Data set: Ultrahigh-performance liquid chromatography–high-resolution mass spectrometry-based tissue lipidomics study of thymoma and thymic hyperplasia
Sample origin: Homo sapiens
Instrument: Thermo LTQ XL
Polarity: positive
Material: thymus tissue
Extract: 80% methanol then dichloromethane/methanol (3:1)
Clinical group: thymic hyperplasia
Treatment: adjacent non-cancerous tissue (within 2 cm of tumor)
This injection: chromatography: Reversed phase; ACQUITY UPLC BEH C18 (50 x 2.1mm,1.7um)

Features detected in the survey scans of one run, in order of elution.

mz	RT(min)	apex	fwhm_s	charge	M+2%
784.741	6.76	1.2e4	8	-	-
721.557	6.76	1.1e4	12	-	-
900.554	6.76	9.6e3	7	-	-
759.499	6.78	3.1e4	7	-	-
822.540	6.78	1.3e4	8	-	-
196.399	6.78	1.2e4	13	-	-
691.510	6.78	1.1e4	6	-	-
200.161	6.78	1.1e4	12	-	-
787.528	6.78	9.7e3	12	-	-
820.583	6.78	9.2e3	12	-	-
769.560	6.79	1.4e4	9	-	-
192.984	6.79	6.9e3	5	-	-
196.149	6.81	2.3e4	14	-	-
758.387	6.81	1.8e4	11	-	-
192.856	6.81	1.4e4	12	-	-
785.505	6.81	1.3e4	8	-	-
783.069	6.81	1.3e4	7	-	-
784.377	6.81	1.0e4	5	3	-
122.096	6.81	6.3e3	16	-	-
854.574	6.82	2.9e4	7	1	-
788.594	6.82	2.8e4	11	-	-
690.506	6.82	2.3e4	11	-	-
784.458	6.82	1.5e4	9	-	-
784.482	6.82	1.4e4	10	-	-
784.423	6.82	1.1e4	5	-	-
784.792	6.82	8.7e3	4	-	-
223.149	6.82	7.9e3	8	-	-
785.552	6.84	4.4e4	12	1	-
785.665	6.84	1.4e4	4	-	-
785.526	6.84	1.4e4	9	-	-
732.596	6.84	1.3e4	12	-	-
784.509	6.85	2.7e4	11	-	-
537.506	6.85	1.0e4	9	-	-
412.378	6.86	1.4e4	9	-	-
429.381	6.86	1.4e4	7	-	-
758.261	6.86	1.2e4	11	-	-
114.066	6.86	1.1e4	6	-	-
743.533	6.86	1.1e4	10	-	-
689.560	6.86	7.7e3	16	-	-
728.561	6.86	7.0e3	13	-	-
727.573	6.86	6.3e3	7	-	-
808.618	6.88	8.5e3	16	-	-
198.303	6.89	3.6e4	7	-	-
784.529	6.89	2.7e4	4	-	-
909.544	6.89	2.1e4	12	-	-
957.527	6.89	1.6e4	12	1	-
904.652	6.89	1.6e4	11	-	-
758.194	6.89	1.1e4	15	1	-
336.326	6.89	6.3e3	6	-	-
904.558	6.91	3.3e4	10	1	-
904.626	6.91	3.2e4	12	-	-
782.541	6.91	1.7e4	7	-	-
429.372	6.91	1.5e4	14	-	-
705.617	6.91	1.4e4	13	-	-
930.604	6.91	1.3e4	9	1	-
384.356	6.91	1.1e4	13	-	-
882.599	6.91	8.8e3	6	-	-
767.684	6.91	6.7e3	10	-	-
818.604	6.93	5.2e4	12	1	16
887.563	6.93	4.1e4	13	1	22
759.514	6.93	3.9e4	16	-	-
556.529	6.93	1.8e4	11	1	-
932.621	6.93	1.8e4	11	1	-
925.507	6.93	1.2e4	10	-	-
627.534	6.94	3.9e4	11	1	-
924.659	6.94	2.1e4	11	1	-
792.552	6.94	1.8e4	23	-	-
864.641	6.94	1.5e4	13	-	-
910.547	6.94	1.3e4	10	-	-
226.151	6.94	7.7e3	10	-	-
356.316	6.94	6.6e3	9	-	-
784.539	6.95	3.7e4	18	-	-
758.456	6.95	3.5e4	14	-	-
745.560	6.95	2.7e4	7	-	-
100.735	6.95	2.2e4	9	-	-
703.556	6.95	1.4e4	8	-	-
384.336	6.95	1.2e4	12	-	-
782.533	6.95	1.0e4	5	-	-
758.926	6.95	9.1e3	11	2	-
709.516	6.95	7.3e3	9	-	-
817.595	6.95	6.9e3	8	-	-
760.553	6.97	2.4e4	5	-	-
758.846	6.97	1.0e4	22	-	-
758.226	6.97	7.6e3	9	-	-
759.272	6.97	7.6e3	6	-	-
759.625	6.98	3.2e4	22	1	22
524.503	6.98	2.9e4	8	1	-
758.401	6.98	1.9e4	9	3	-
757.572	6.98	1.1e4	10	-	-
759.729	6.98	9.0e3	10	-	-
758.245	6.98	8.8e3	8	-	-
758.961	6.98	8.7e3	12	1	-
744.555	7.00	6.6e4	10	-	-
198.304	7.00	3.4e4	7	-	-
767.601	7.00	2.2e4	18	-	-
758.905	7.00	1.2e4	9	2	-
860.615	7.00	1.1e4	21	1	-
238.095	7.00	1.1e4	28	-	-
758.979	7.00	1.1e4	14	-	-
759.741	7.00	1.0e4	13	-	-
759.007	7.00	9.5e3	8	-	-
887.578	7.00	9.0e3	11	-	-
628.502	7.00	8.8e3	5	-	-
1198.328	7.00	8.7e3	4	-	-
315.470	7.00	8.5e3	12	-	-
875.540	7.00	8.4e3	5	-	-
863.627	7.00	8.4e3	6	-	-
241.531	7.00	8.2e3	13	-	-
758.680	7.01	4.7e4	14	1	15
759.460	7.01	1.6e4	6	-	-
758.213	7.01	8.5e3	11	-	-
338.331	7.03	1.0e4	31	-	-
759.791	7.03	8.6e3	9	-	-
686.512	7.05	9.6e3	12	-	-
758.973	7.05	7.6e3	9	-	-
925.522	7.05	6.9e3	5	-	-
770.567	7.06	1.2e4	19	-	-
205.075	7.06	7.7e3	7	-	-
280.163	7.06	6.9e3	9	-	-
231.116	7.06	6.6e3	6	-	-
759.552	7.08	5.5e4	12	-	-
768.596	7.08	2.6e4	8	1	-
759.482	7.08	2.5e4	19	-	-
200.161	7.08	1.9e4	6	-	-
766.649	7.08	1.3e4	8	-	-
758.880	7.08	1.1e4	16	-	-
766.497	7.08	1.1e4	7	-	-
785.521	7.08	9.7e3	8	-	-
785.508	7.08	9.0e3	14	-	-
758.317	7.08	7.6e3	9	-	-
758.948	7.08	6.6e3	6	-	-
758.704	7.09	2.2e4	11	-	-
758.439	7.09	1.8e4	22	-	-
758.446	7.09	1.7e4	10	-	-
784.487	7.09	1.2e4	19	-	-
759.169	7.09	6.3e3	5	-	-
758.487	7.11	2.5e4	6	-	-
784.440	7.11	8.2e3	12	-	-
761.514	7.11	6.7e3	34	-	-
758.517	7.12	4.5e4	18	-	-
750.622	7.12	1.9e4	11	-	-
966.116	7.12	1.2e4	12	-	-
704.597	7.12	1.2e4	7	-	-
800.639	7.12	1.2e4	5	-	-
703.547	7.12	9.9e3	14	-	-
804.528	7.12	8.3e3	6	-	-
717.612	7.12	6.7e3	7	-	-
784.647	7.14	2.4e4	14	1	-
788.555	7.14	1.5e4	14	1	-
766.639	7.14	1.4e4	12	-	-
875.540	7.14	1.1e4	5	-	-
766.520	7.14	1.0e4	5	-	-
784.700	7.14	9.6e3	22	-	-
191.646	7.14	8.7e3	11	-	-
758.869	7.14	7.4e3	11	-	-
575.467	7.14	7.3e3	11	-	-
784.612	7.15	7.2e4	4	-	-
784.555	7.15	6.9e4	7	-	-
766.601	7.15	3.8e4	4	-	-
785.629	7.15	2.0e4	11	-	-
822.539	7.15	9.1e3	14	-	-
782.597	7.15	7.8e3	8	-	-
876.638	7.15	7.8e3	7	-	-
784.636	7.17	2.2e4	10	1	-
429.379	7.17	1.3e4	7	-	-
738.506	7.17	8.8e3	7	-	-
758.351	7.17	7.8e3	5	-	-
718.565	7.18	2.1e4	18	-	-
966.095	7.18	1.1e4	7	-	-
784.491	7.18	1.1e4	6	-	-
759.698	7.18	6.7e3	9	-	-
225.149	7.18	6.4e3	17	-	-
749.618	7.20	3.5e4	14	-	-
784.627	7.21	4.2e4	15	-	-
784.537	7.21	1.8e4	8	1	-
575.483	7.23	6.9e3	21	-	-
184.074	7.23	6.7e3	9	-	-
200.168	7.24	1.7e4	7	-	-
130.159	7.24	1.2e4	36	-	-
758.332	7.24	6.9e3	12	-	-
764.519	7.24	6.7e3	8	-	-
899.533	7.24	6.6e3	10	-	-
189.097	7.26	7.3e3	44	-	-
816.572	7.26	6.9e3	11	-	-
1142.911	7.26	6.3e3	4	-	-
767.542	7.27	5.0e4	30	-	-
908.664	7.27	2.7e4	10	1	23
758.644	7.27	2.6e4	11	-	-
274.274	7.27	1.8e4	24	-	-
760.511	7.27	1.3e4	31	-	-
103.123	7.27	1.3e4	5	-	-
428.337	7.27	8.9e3	38	-	-
692.559	7.29	4.0e4	14	1	9
784.541	7.29	1.2e4	11	-	-
189.102	7.30	3.2e4	16	-	-
422.302	7.30	2.0e4	19	1	-
614.177	7.30	1.7e4	8	-	-
429.373	7.30	1.3e4	13	-	-
758.663	7.30	1.2e4	11	-	-
813.607	7.30	9.1e3	13	-	-
